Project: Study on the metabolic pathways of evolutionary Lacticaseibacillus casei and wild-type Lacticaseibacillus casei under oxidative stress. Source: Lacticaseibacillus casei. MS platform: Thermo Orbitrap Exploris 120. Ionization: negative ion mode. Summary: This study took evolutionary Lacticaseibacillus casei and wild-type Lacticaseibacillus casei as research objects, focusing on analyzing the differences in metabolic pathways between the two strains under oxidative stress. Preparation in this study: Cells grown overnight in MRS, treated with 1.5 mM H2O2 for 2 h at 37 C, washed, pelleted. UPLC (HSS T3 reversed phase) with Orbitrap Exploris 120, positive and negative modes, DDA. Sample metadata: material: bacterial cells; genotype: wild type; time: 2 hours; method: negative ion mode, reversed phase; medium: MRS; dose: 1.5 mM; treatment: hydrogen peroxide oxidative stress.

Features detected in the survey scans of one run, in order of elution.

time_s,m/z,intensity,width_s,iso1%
309,645.3262,2.6e6,59,-
309,75.0088,2.5e6,4,-
309,116.9224,5.8e5,2,-
309,236.8172,5.4e5,47,-
310,234.8200,1.3e6,61,-
310,309.1709,4.4e5,6,-
311,492.1809,1.2e6,2,33
311,129.0557,6.2e5,2,-
311,793.4020,5.8e5,3,46
311,431.1841,1.2e6,2,25
311,374.2449,7.9e5,2,30
312,341.1757,3.9e5,3,-
312,345.2282,2.7e6,3,21
312,309.2073,1.5e6,4,19
312,291.1966,5.3e5,3,24
313,469.2575,1.3e6,51,-
313,118.9327,5.4e5,5,-
313,359.2075,4.2e5,3,21
314,539.2995,7.0e5,47,-
314,118.9270,1.6e6,8,-
314,98.9392,1.6e6,6,-
314,239.1290,1.4e6,2,11
314,91.0037,1.1e6,1,-
315,114.9341,2.9e6,39,-
315,381.2260,8.7e5,5,22
315,349.2150,1.5e6,5,21
315,413.1637,8.8e5,3,24
315,923.5062,4.3e5,59,-
315,671.3420,4.0e5,31,-
316,91.0037,1.0e6,2,-
316,739.0468,3.9e5,2,-
316,279.7673,8.5e5,82,-
317,194.0824,6.2e5,2,16
318,118.9328,5.4e5,6,-
318,309.2073,1.3e6,5,22
318,631.3857,4.1e5,2,44
319,215.1654,1.2e6,2,11
319,327.2179,4.4e5,6,-
319,412.9665,9.9e5,7,-
319,329.2335,9.3e5,7,22
320,88.0040,4.5e5,37,-
320,277.7703,9.0e5,82,-
321,368.9767,5.2e5,6,-
321,394.3327,4.3e5,10,-
321,194.9244,4.5e5,81,-
321,75.0088,2.0e6,7,-
321,118.9269,1.6e6,7,-
321,218.8529,9.0e5,58,-
321,174.8640,6.8e5,54,-
321,318.7789,4.4e5,45,-
322,355.1582,2.6e6,8,27
322,98.9392,1.8e6,4,-
322,199.8511,9.9e5,59,-
322,91.0037,8.8e5,5,-
322,118.9328,5.6e5,3,-
322,340.8596,4.9e5,53,-
322,342.8548,4.0e5,14,-
322,384.1610,5.4e5,10,23
322,374.1322,1.2e6,8,-
322,416.0746,4.6e5,7,28
323,299.7764,4.4e5,25,-
324,279.1603,1.1e6,2,19
324,98.9393,1.7e6,3,-
324,241.7935,4.9e5,69,-
324,315.2542,3.0e6,3,18
324,339.1664,2.0e6,2,18
324,208.8250,6.1e5,68,-
324,293.1612,5.2e5,3,-
324,329.1378,5.0e5,2,-
325,91.0037,7.9e5,3,-
325,353.2003,4.7e5,11,-
325,517.1257,4.3e5,4,23
326,118.9327,4.8e5,2,-
327,299.7305,5.2e5,51,-
327,75.0087,1.9e6,3,-
327,297.7334,9.5e5,53,-
328,98.9392,1.8e6,2,-
329,91.0037,7.9e5,4,-
329,653.0686,3.9e5,4,43
329,581.1381,1.4e6,5,25
329,215.1653,4.3e5,2,-
330,351.2306,1.9e6,2,21
330,383.2414,1.0e6,2,24
330,415.1792,9.3e5,2,29
330,295.7365,7.9e5,52,-
330,257.8467,4.9e5,66,-
330,631.5153,4.0e5,1,-
330,75.0087,1.8e6,2,-
330,316.7790,8.1e5,58,-
331,272.0930,5.4e5,2,-
331,484.2766,1.2e6,80,-
332,327.2543,1.1e6,4,21
332,645.1509,2.8e6,3,23
332,635.1223,7.4e5,2,19
332,309.2073,5.5e5,5,-
333,75.0088,1.8e6,23,-
333,745.0762,1.1e6,4,35
333,717.0813,7.7e5,4,37
333,285.1117,6.6e5,2,-
333,295.1404,1.8e6,2,13
333,349.0600,6.7e5,2,24
333,249.1349,4.7e5,2,-
334,597.1333,1.1e6,2,21
334,588.4672,5.3e5,79,-
335,253.7939,4.7e5,61,-
335,809.0885,2.8e6,4,40
335,118.9269,1.4e6,2,-
335,781.0938,8.4e5,4,38
336,709.1635,1.9e6,4,28
336,116.9324,7.8e5,5,-
337,761.0709,5.7e5,3,37
337,733.0761,4.7e5,2,-
337,87.0088,1.6e6,2,-
337,661.1458,1.2e6,2,25
337,119.9076,4.4e5,16,-
337,845.1066,8.5e5,6,47
337,116.9221,8.0e5,2,-
338,773.1759,1.6e6,3,29
338,863.0730,4.3e5,3,29
338,91.0037,8.5e5,29,-
338,118.9270,1.4e6,8,-
339,407.2476,5.2e5,13,-
339,825.0837,1.3e6,2,30
339,721.5031,9.2e5,123,-
339,725.1586,8.8e5,3,27
340,909.1189,7.4e5,4,54
340,116.9221,8.2e5,1,-
340,87.0088,1.6e6,2,-
341,163.8975,4.2e5,14,-
341,87.0088,1.5e6,3,-
341,889.0964,1.3e6,2,42
341,789.1711,5.9e5,3,41
341,525.2839,4.3e5,89,-
342,973.1320,5.8e5,10,44
342,363.2155,4.0e5,2,-
342,239.0676,1.5e6,3,10
342,395.1532,4.1e5,2,-
343,293.2125,2.5e6,3,19
343,953.1091,1.1e6,3,39
343,311.2231,2.4e6,4,22
343,853.1838,4.1e5,3,-
344,690.5087,8.7e5,123,-
344,100.9355,7.7e5,2,-
345,256.8464,1.7e6,121,-
345,763.1474,4.4e5,6,-
345,283.1707,6.2e5,3,23
345,116.9220,8.7e5,2,-
346,515.3596,4.5e5,3,26
346,645.0269,4.3e5,3,-
346,339.2542,3.3e6,3,20
346,383.2806,2.8e6,2,24
346,553.3152,2.4e6,73,-
346,118.9270,1.4e6,12,-
346,193.8157,1.4e6,50,-
346,207.8369,7.4e5,6,-
346,725.1586,5.5e5,3,-
346,153.8687,1.9e6,19,-
346,837.1886,1.8e6,5,33
346,427.3068,1.6e6,3,27
346,827.1595,5.8e5,4,27
346,196.8115,5.2e5,37,-
346,410.1768,4.2e5,6,-
347,114.9342,2.5e6,25,-
347,87.0088,1.5e6,3,-
347,182.9887,1.0e6,106,-
347,471.3332,9.8e5,2,31
347,100.9366,7.0e5,3,12
347,442.0904,1.4e6,4,20
347,116.9214,1.0e6,3,-
347,355.2280,1.0e6,2,36
347,381.1740,2.0e6,6,31
347,205.8399,7.2e5,7,-
347,160.8421,5.5e5,49,-
347,400.1481,1.3e6,5,31
348,233.1549,3.3e6,2,17
348,901.2010,1.8e6,5,35
348,725.3975,9.6e5,2,37
348,889.0964,6.6e5,4,-
348,789.1711,4.8e5,3,-
348,891.1722,6.1e5,4,28
348,146.9387,4.3e5,73,-
348,243.1968,1.7e6,2,19
348,357.2647,9.2e5,2,20
349,965.2134,1.4e6,5,36
349,190.9286,6.1e5,80,-
349,853.1837,4.8e5,3,33
350,953.1091,7.6e5,3,56
350,955.1843,5.3e5,4,45
350,554.3186,7.1e5,67,-
351,293.1789,1.8e6,22,-
351,297.2437,1.2e6,5,19
351,457.2117,8.0e5,2,23
352,87.0088,1.4e6,1,-
352,771.5184,4.7e5,116,-
352,447.1833,4.6e5,2,31
352,536.0711,4.4e5,2,22
352,574.0452,4.0e5,2,23
354,87.0088,1.2e6,5,-
355,326.1879,7.9e5,24,-
355,100.9368,5.4e5,10,-
356,313.2387,1.0e6,5,18
356,509.2889,8.2e5,61,-
356,314.1400,8.0e5,3,24
356,722.5065,4.5e5,102,-
357,269.2124,1.1e6,2,16
358,118.9269,1.0e6,2,-
358,295.2280,6.6e5,4,19
360,98.9391,3.2e6,2,-
360,162.8391,4.9e5,45,-
361,473.2830,2.0e6,25,30
361,409.3113,4.3e5,1,27
361,128.0354,6.5e5,24,-
361,128.9286,6.4e5,12,-
361,75.0088,1.3e6,13,-
361,116.9214,1.3e6,14,-
361,118.9269,1.1e6,3,-
362,745.5032,7.3e5,120,-
363,411.1270,4.6e5,2,38
363,436.0666,8.6e5,2,19
363,472.0435,5.4e5,2,26
363,537.3284,5.0e5,5,41
363,379.1895,4.8e5,2,21
364,116.9219,8.6e5,2,-
364,118.9270,9.9e5,4,-
365,347.1715,2.0e6,2,19
365,337.1430,9.0e5,2,18
366,297.1861,6.5e5,2,18
368,87.0088,1.2e6,9,-
368,118.9270,1.0e6,3,-
368,249.1498,8.4e5,2,17
368,333.2203,7.4e5,4,-
368,356.1868,5.4e5,2,29
368,442.2965,4.7e5,3,28
368,412.3434,4.2e5,2,36
368,367.2467,1.8e6,2,20
368,155.8657,1.4e6,14,-
368,335.2362,1.1e6,2,23
368,380.2809,6.1e5,3,-
368,460.1010,5.7e5,2,21
368,418.1586,4.8e5,2,29
368,447.1900,4.5e5,2,27
368,116.9332,4.3e5,8,-
369,201.8022,2.8e6,50,-
369,399.1846,2.0e6,2,25
369,75.0088,1.2e6,17,-
369,435.2343,5.3e5,3,20
369,114.9341,1.9e6,2,-
369,128.0103,5.6e5,34,-
371,371.2229,6.2e5,2,23
371,563.3443,1.1e6,2,29
372,118.9270,9.4e5,2,-
373,337.1874,8.6e5,2,19
373,100.9294,4.4e5,7,-
375,98.9392,2.9e6,2,-
375,87.0088,1.1e6,7,-
375,116.9219,1.1e6,2,-
375,100.9294,4.9e5,5,-
377,580.3394,6.3e5,2,42
377,379.2343,4.7e5,4,28
377,98.9392,3.1e6,1,-
378,145.9236,3.2e6,2,-
379,98.9392,3.0e6,3,-
379,116.9212,1.4e6,6,-
379,295.2280,7.4e5,3,20
380,271.2280,9.0e5,2,15
381,397.1687,8.0e5,3,29
381,328.1555,5.4e5,3,-
382,118.9269,1.2e6,8,-
382,370.2023,7.2e5,2,-
383,87.0087,9.3e5,4,-
383,98.9392,3.3e6,4,-
383,132.8679,6.9e5,28,-
384,100.9366,9.8e5,3,-
385,102.9319,1.9e6,4,-
385,603.4644,5.4e5,61,-
385,100.9297,4.5e5,9,-
386,118.9269,1.0e6,1,-
386,75.0088,9.9e5,4,-
387,118.9269,1.2e6,1,-
387,87.0088,1.0e6,8,-
387,297.2437,7.5e5,3,-
388,116.9319,5.8e5,2,-
388,118.9270,1.1e6,2,-
388,174.8872,5.3e5,98,-
388,431.2595,4.6e5,3,28
390,377.1427,6.6e5,2,28
390,128.0103,7.0e5,10,-
390,299.2595,4.3e5,2,-
390,305.1976,1.2e6,2,20
390,341.1741,9.2e5,2,20
390,748.5223,6.3e5,117,-
390,100.9293,5.5e5,6,-
390,353.1742,2.6e6,2,21
390,317.1977,1.5e6,2,19
392,116.9212,1.8e6,5,-
394,271.2281,6.1e5,3,22
394,100.9292,4.9e5,6,-
395,89.0244,3.3e6,6,-
395,564.3449,8.1e5,3,44
395,409.2264,5.5e5,3,42
395,455.2321,6.1e5,2,36
396,75.0088,9.5e5,4,-
396,102.9320,2.2e6,16,4
397,100.9294,5.4e5,6,-
399,89.0244,3.3e6,3,-
399,772.5425,6.8e5,43,-
399,102.9379,5.2e5,19,-
400,378.3015,1.8e6,3,28
400,89.0246,2.7e6,3,-
401,75.0087,9.1e5,10,-
401,118.9270,1.2e6,6,-
401,100.9293,4.8e5,6,-
402,492.3436,5.8e5,17,-
402,100.9376,7.6e5,18,-
402,297.2437,5.3e5,3,-
403,491.3414,1.6e6,19,-
403,102.9320,2.3e6,2,-
403,89.0244,3.0e6,4,-
403,102.9378,4.9e5,2,-
405,118.9269,1.1e6,6,-
405,100.9292,5.8e5,3,-
405,589.4496,8.3e5,114,-
405,102.9378,5.1e5,4,-
406,128.0102,7.2e5,9,-
406,497.2787,6.2e5,4,-
406,451.2736,7.9e5,4,42
407,426.3012,1.7e6,3,33
409,102.9378,5.5e5,2,-
409,100.9293,6.8e5,7,-
410,128.0102,6.7e5,5,-
410,492.2423,5.5e5,3,31
410,244.8488,4.4e5,40,-
411,407.2654,1.1e6,3,28
411,443.2438,4.0e5,3,35
411,100.9292,5.9e5,6,-
414,100.9374,8.2e5,18,-
414,102.9319,2.6e6,2,-
415,102.9378,5.7e5,1,-
416,128.0102,8.3e5,4,-
416,310.8418,6.6e5,13,-
416,142.9290,3.3e6,22,-
416,135.8948,2.3e6,11,-
416,118.9269,1.4e6,3,-
416,133.9237,6.7e5,7,-
416,773.5384,6.3e5,74,-
416,169.8340,5.9e5,4,-
416,440.0746,1.8e6,3,21
416,398.1321,1.6e6,3,27
416,712.6461,9.6e5,59,39
416,316.9479,8.5e5,5,-
416,180.9732,4.8e5,4,-
416,642.3960,4.6e5,3,56
416,277.7701,4.4e5,3,-
417,248.9606,1.0e6,6,-
417,704.5955,5.5e5,5,52
417,684.6153,5.4e5,13,56
417,167.8368,4.0e5,6,-
417,142.9290,3.1e6,23,-
417,114.9341,2.8e6,51,-
417,743.6053,1.3e6,40,43
417,377.1637,7.5e5,3,24
417,444.0683,5.2e5,3,22
417,207.8368,4.0e5,3,-
417,205.8398,3.9e5,3,-
417,700.6098,2.2e6,47,52
417,99.9258,1.6e6,43,-
417,118.9270,1.6e6,6,-
417,113.9263,1.3e6,9,-
417,313.8364,1.3e6,44,-
417,132.9002,1.3e6,8,-
417,132.8679,1.2e6,25,-
417,714.6246,1.1e6,18,45
417,84.9387,7.4e5,9,-
417,787.5955,5.2e5,36,52
417,384.9352,5.1e5,5,-
417,710.6304,5.0e5,10,65
417,215.0329,4.6e5,4,-
417,83.9309,3.9e5,11,-
418,716.5968,3.1e6,5,54
418,429.1950,1.5e6,2,25
418,690.5803,1.4e6,5,45
418,798.5562,1.3e6,69,55
418,128.9285,1.2e6,8,-
418,165.0194,6.4e5,6,-
418,680.6204,4.7e5,5,42
418,135.8948,2.8e6,4,7
418,602.4828,1.9e6,126,-
418,423.3269,1.6e6,3,31
418,102.9569,9.8e5,47,-
418,492.1086,4.6e5,3,-
419,458.0930,5.9e5,3,-
419,460.0906,4.3e5,2,-
419,813.6113,7.4e5,53,-
420,100.9372,1.5e6,6,-
420,720.3755,6.8e5,3,-
420,794.6128,4.8e5,34,-
420,275.1508,3.9e5,2,-
420,423.2601,2.3e6,3,29
420,373.1977,2.2e6,3,30
420,418.2449,1.1e6,3,27
